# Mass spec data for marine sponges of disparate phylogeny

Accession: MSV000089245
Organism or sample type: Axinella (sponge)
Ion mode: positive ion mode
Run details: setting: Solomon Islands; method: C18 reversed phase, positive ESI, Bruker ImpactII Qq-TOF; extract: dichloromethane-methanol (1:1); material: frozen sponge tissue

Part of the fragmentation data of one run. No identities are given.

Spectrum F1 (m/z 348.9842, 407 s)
strong (>30%): 148.087 171.939 173.937 249.850 251.848
medium (5-30%): 143.944 189.113 201.114 223.853 231.136 253.845 260.162 277.188 303.168

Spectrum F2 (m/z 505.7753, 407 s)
strong (>30%): 505.775
medium (5-30%): 70.066 86.097 110.072 136.075 171.939 173.937 494.786 495.286

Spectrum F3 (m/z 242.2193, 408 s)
strong (>30%): 233.213 242.218
medium (5-30%): 96.081 234.219

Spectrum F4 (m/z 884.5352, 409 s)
strong (>30%): 884.534
medium (5-30%): 449.288

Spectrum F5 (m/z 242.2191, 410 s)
strong (>30%): 233.213 242.218
medium (5-30%): 120.080 234.219
weak (<5%): 81.070 96.081

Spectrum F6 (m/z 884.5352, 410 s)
strong (>30%): 884.533
weak (<5%): 169.134 197.127 449.286 840.512 856.541

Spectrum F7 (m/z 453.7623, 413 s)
strong (>30%): 453.763
medium (5-30%): 120.081 169.134 171.939 173.937 442.772 443.272

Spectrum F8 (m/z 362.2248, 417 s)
strong (>30%): 362.224
medium (5-30%): 146.096 171.939 173.938 200.143 214.159 215.166 228.176 251.848

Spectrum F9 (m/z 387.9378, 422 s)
strong (>30%): 249.850 251.847 253.846
medium (5-30%): 122.071 148.087 189.113 201.113 221.855 223.852 231.136 252.851 260.162 277.188 303.167

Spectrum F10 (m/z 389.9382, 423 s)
strong (>30%): 249.850 251.848 253.846
medium (5-30%): 122.071 148.087 189.113 201.113 218.141 221.855 223.853 231.135 260.162 277.188 303.168

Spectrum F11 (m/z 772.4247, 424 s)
strong (>30%): 284.140 772.424
medium (5-30%): 70.066 120.081 129.103 148.087 159.092 226.156 256.145 285.142 526.030
weak (<5%): 373.223

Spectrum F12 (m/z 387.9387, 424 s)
strong (>30%): 249.850 251.848 253.846
medium (5-30%): 122.072 148.087 189.114 201.114 223.853 231.136 260.161 277.188 303.168
weak (<5%): 218.140 252.851

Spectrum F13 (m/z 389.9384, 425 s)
strong (>30%): 249.849 251.847 253.845
medium (5-30%): 122.071 148.087 189.113 201.113 218.140 223.853 231.135 243.135 260.161 277.189 303.168

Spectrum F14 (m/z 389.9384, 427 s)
strong (>30%): 249.849 251.848 253.845
medium (5-30%): 122.071 148.087 189.113 201.113 218.140 223.853 231.135 252.851 260.162 277.189 303.168

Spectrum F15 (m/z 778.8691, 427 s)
strong (>30%): 148.087 277.189 776.871 778.869
medium (5-30%): 84.056 160.087 177.113 201.113 218.141 231.135 248.161 260.162 278.191 528.028

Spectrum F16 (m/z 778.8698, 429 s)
strong (>30%): 148.087 277.188 776.870 778.869
medium (5-30%): 84.056 160.086 201.113 218.140 243.135 248.161 260.161 278.190 528.030 530.027

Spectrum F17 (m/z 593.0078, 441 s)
strong (>30%): 172.087 198.066 215.093 232.119 593.008
medium (5-30%): 171.939 172.050 186.066 189.114 203.092 403.051 405.049 575.981 591.010

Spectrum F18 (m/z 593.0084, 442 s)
strong (>30%): 172.087 189.113 198.066 215.093 232.119 593.009
medium (5-30%): 171.939 172.051 173.937 186.066 203.093 403.052 405.050 575.982

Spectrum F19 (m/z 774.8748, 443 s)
strong (>30%): 148.087 277.189
medium (5-30%): 149.090 160.087 177.114 201.115 218.140 231.135 248.162 260.162 278.191 526.030 528.030 774.874

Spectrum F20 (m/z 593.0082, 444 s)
strong (>30%): 172.086 189.113 198.066 215.092 232.119 403.051 593.007
medium (5-30%): 171.939 172.050 173.937 186.066 203.093 405.049 575.980

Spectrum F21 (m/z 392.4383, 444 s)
strong (>30%): 251.847 253.845
medium (5-30%): 148.087 189.113 201.113 218.140 223.852 225.851 231.135 249.849 252.851 260.161 277.188 303.167

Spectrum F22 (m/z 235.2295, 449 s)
strong (>30%): 235.229
weak (<5%): 69.070 79.055 81.070 93.070 95.086 96.081 206.190 213.198 214.206

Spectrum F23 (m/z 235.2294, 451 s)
strong (>30%): 235.229
weak (<5%): 79.055 81.070 93.070 96.081 214.205

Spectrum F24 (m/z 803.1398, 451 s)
strong (>30%): 148.087 526.031 528.029 530.028 776.872 778.869 780.867
medium (5-30%): 160.087 277.188 528.246 641.330 777.875 779.872 782.866

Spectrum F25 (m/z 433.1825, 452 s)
strong (>30%): 130.065 433.181
medium (5-30%): 368.651
weak (<5%): 131.069 426.188

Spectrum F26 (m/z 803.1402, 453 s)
strong (>30%): 148.087 526.032 528.029 530.027 776.872 778.870 780.867
medium (5-30%): 277.188 528.245 641.328 777.875 779.872 781.869 799.413

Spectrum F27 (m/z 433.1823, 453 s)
strong (>30%): 130.065 433.181
weak (<5%): 368.652

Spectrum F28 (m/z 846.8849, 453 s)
strong (>30%): 433.181 433.683 827.410 846.884
medium (5-30%): 434.185 641.331 799.413 828.412

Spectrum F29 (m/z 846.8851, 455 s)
strong (>30%): 433.182 433.682 827.407 846.884
medium (5-30%): 434.183 799.408 828.410

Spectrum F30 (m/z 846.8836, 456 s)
strong (>30%): 433.181 433.684 827.407 846.884
medium (5-30%): 434.184 828.410

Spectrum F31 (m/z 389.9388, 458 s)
strong (>30%): 249.849 251.847 253.846
medium (5-30%): 122.071 148.087 189.113 201.113 218.140 223.852 231.135 243.136 260.162 277.189 303.168

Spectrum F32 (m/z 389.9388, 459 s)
strong (>30%): 249.850 251.848 253.846
medium (5-30%): 122.071 148.087 189.114 201.114 221.855 223.853 231.135 243.135 260.162 277.189 303.168

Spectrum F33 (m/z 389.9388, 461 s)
strong (>30%): 249.850 251.848 253.846
medium (5-30%): 122.071 148.087 189.113 201.113 218.140 223.853 231.135 248.162 260.162 277.188 303.167

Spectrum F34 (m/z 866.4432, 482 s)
strong (>30%): 866.442
medium (5-30%): 441.708 442.210 863.431

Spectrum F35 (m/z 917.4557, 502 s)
strong (>30%): 227.103 245.128 340.187 917.455
medium (5-30%): 159.091 199.108 217.133 246.132 341.189 374.171 392.197 498.271 526.266 618.291

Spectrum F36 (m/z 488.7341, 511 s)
strong (>30%): 466.721 488.734
medium (5-30%): 130.066 467.222

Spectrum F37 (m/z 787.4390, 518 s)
strong (>30%): 403.710 404.211 787.439
medium (5-30%): 369.327 404.713 523.510 768.467

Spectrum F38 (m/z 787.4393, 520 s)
strong (>30%): 403.710 404.211 787.441
medium (5-30%): 369.327 768.465

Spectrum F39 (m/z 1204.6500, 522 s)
strong (>30%): 790.448 791.451
medium (5-30%): 792.451
weak (<5%): 768.464

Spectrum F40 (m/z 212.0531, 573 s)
strong (>30%): 109.011 212.053

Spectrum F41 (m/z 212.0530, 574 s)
strong (>30%): 109.011 212.053

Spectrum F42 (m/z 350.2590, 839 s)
strong (>30%): 239.237 313.275 331.283 350.258
medium (5-30%): 95.086 131.002 231.143 240.240 257.248 314.277

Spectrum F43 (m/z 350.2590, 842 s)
strong (>30%): 239.237 313.274 350.258
medium (5-30%): 95.086 314.277 331.285

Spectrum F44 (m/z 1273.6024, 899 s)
strong (>30%): 581.242 637.305 638.308
medium (5-30%): 582.246 639.312 1273.600

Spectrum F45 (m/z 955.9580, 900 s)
strong (>30%): 637.305 638.309
medium (5-30%): 581.243 582.246 639.311

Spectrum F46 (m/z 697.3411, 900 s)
strong (>30%): 581.242 637.305 638.308 659.287
medium (5-30%): 184.072 337.024 393.087 523.508 524.512 525.180 526.184 582.247 639.312 660.289

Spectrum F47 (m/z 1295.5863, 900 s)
strong (>30%): 637.306 659.287 660.291
medium (5-30%): 638.310 639.312 654.332 655.336 661.295 1295.581

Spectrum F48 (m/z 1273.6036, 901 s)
strong (>30%): 637.304 638.308
medium (5-30%): 581.242 639.310 1273.599
weak (<5%): 582.245

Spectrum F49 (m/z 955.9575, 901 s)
strong (>30%): 637.304 638.308
medium (5-30%): 581.242 582.247 639.310

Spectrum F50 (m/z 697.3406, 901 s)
strong (>30%): 581.241 637.304 638.307 659.286
medium (5-30%): 184.073 337.023 393.086 523.508 524.510 525.180 526.183 582.245 639.309 660.290

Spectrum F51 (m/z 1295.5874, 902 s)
strong (>30%): 637.305 659.286 660.289
medium (5-30%): 638.308 639.310 654.330 655.333 661.292 1295.580

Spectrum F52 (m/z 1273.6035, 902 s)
strong (>30%): 581.241 637.303 638.307
medium (5-30%): 582.246 639.309 1273.599

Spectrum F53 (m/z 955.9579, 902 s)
strong (>30%): 637.304 638.308
medium (5-30%): 204.086 581.243 582.245 639.310

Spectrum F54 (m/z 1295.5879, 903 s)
strong (>30%): 637.304 659.285 660.289
medium (5-30%): 638.307 639.311 654.331 655.334 661.293 1295.579

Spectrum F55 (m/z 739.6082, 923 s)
strong (>30%): 184.074 381.298
medium (5-30%): 185.076 382.302 736.575
weak (<5%): 186.078

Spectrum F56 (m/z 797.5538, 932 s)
strong (>30%): 184.073
medium (5-30%): 85.102 381.298 441.276 537.526 538.529

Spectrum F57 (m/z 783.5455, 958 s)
strong (>30%): 184.073 523.508
medium (5-30%): 86.097 146.982 524.513
weak (<5%): 85.102 185.077

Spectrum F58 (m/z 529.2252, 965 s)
strong (>30%): 529.223
medium (5-30%): 441.208 442.216 456.231 457.235

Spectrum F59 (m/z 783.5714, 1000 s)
strong (>30%): 184.073
medium (5-30%): 86.097 146.982 523.508 783.571
weak (<5%): 524.512

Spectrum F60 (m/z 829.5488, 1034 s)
strong (>30%): 184.073
medium (5-30%): 185.078 204.087 439.284 829.545
weak (<5%): 91.055 119.086 131.085 369.337
